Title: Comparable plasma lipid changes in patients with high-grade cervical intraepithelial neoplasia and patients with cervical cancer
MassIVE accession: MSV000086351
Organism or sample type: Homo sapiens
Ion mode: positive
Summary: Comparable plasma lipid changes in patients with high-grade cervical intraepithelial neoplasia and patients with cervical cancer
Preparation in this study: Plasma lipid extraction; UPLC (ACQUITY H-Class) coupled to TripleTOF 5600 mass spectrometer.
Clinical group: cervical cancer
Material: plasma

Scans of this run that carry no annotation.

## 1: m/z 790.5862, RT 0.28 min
790.5898 (1.000), 790.5779 (0.756), 790.5978 (0.756), 666.7302 (0.098), 666.8032 (0.098), 684.8892 (0.098), 728.8267 (0.098), 728.8725 (0.098), 746.7602 (0.098), 773.5798 (0.098), 746.6599 (0.049)

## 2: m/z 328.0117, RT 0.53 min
174.9902 (1.000), 252.0137 (1.000), 265.1194 (1.000), 311.2640 (1.000), 175.9972 (0.667), 279.2344 (0.667), 283.1722 (0.667)

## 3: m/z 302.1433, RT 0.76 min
302.1414 (1.000), 285.1778 (0.047), 285.2255 (0.047), 59.0611 (0.024), 219.1178 (0.024), 285.2852 (0.024)

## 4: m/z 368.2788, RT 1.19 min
368.2798 (1.000), 368.2744 (0.772), 59.0685 (0.054)

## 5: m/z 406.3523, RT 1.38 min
406.3495 (1.000), 406.3552 (0.750), 145.1234 (0.250), 145.1199 (0.098), 289.2434 (0.098), 305.1078 (0.098), 361.2888 (0.098), 145.1149 (0.049), 280.1655 (0.049), 289.2266 (0.049), 297.0862 (0.049), 298.1489 (0.049), 323.2322 (0.049)

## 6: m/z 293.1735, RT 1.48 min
293.1731 (1.000), 237.1117 (0.391), 237.1073 (0.163), 209.1158 (0.109), 248.1369 (0.109), 276.1545 (0.054)

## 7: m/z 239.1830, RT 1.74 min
89.0615 (1.000), 133.0845 (0.804), 197.0941 (0.608), 239.1852 (0.608), 84.0849 (0.392), 155.0908 (0.392), 177.1101 (0.392), 197.1079 (0.196), 197.1278 (0.196), 221.1172 (0.196), 221.1697 (0.196), 221.1844 (0.196), 222.1752 (0.196)

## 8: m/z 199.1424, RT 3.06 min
158.0115 (1.000), 199.1427 (0.332), 98.9756 (0.223), 111.1202 (0.168), 69.0734 (0.109), 157.9724 (0.109), 55.0659 (0.054), 181.0279 (0.054), 182.1150 (0.054), 184.0573 (0.054)

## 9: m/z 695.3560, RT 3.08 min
695.3496 (1.000), 59.0622 (0.029), 590.9924 (0.029), 591.1057 (0.029), 602.4647 (0.029)

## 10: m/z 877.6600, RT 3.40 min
877.6698 (1.000), 877.6531 (0.865), 877.6614 (0.859), 69.0731 (0.064), 309.2061 (0.064), 670.1138 (0.064), 693.5698 (0.064), 755.9824 (0.064), 773.9422 (0.064), 805.5342 (0.064), 806.6013 (0.064), 810.0197 (0.064), 815.7843 (0.064), 816.0587 (0.064)

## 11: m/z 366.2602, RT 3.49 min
88.1121 (1.000), 88.1148 (0.578), 366.2633 (0.570), 88.1187 (0.371), 349.2942 (0.080), 159.0824 (0.040), 195.1375 (0.040), 223.1095 (0.040), 239.1352 (0.040), 251.8141 (0.040), 260.9283 (0.040)

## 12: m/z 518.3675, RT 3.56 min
518.3716 (1.000), 518.3620 (0.871), 159.0625 (0.297), 441.3163 (0.229), 381.3022 (0.197), 441.3222 (0.197), 381.2940 (0.165), 159.0732 (0.132), 159.0572 (0.100), 381.2857 (0.100), 501.3361 (0.100), 501.3519 (0.100)
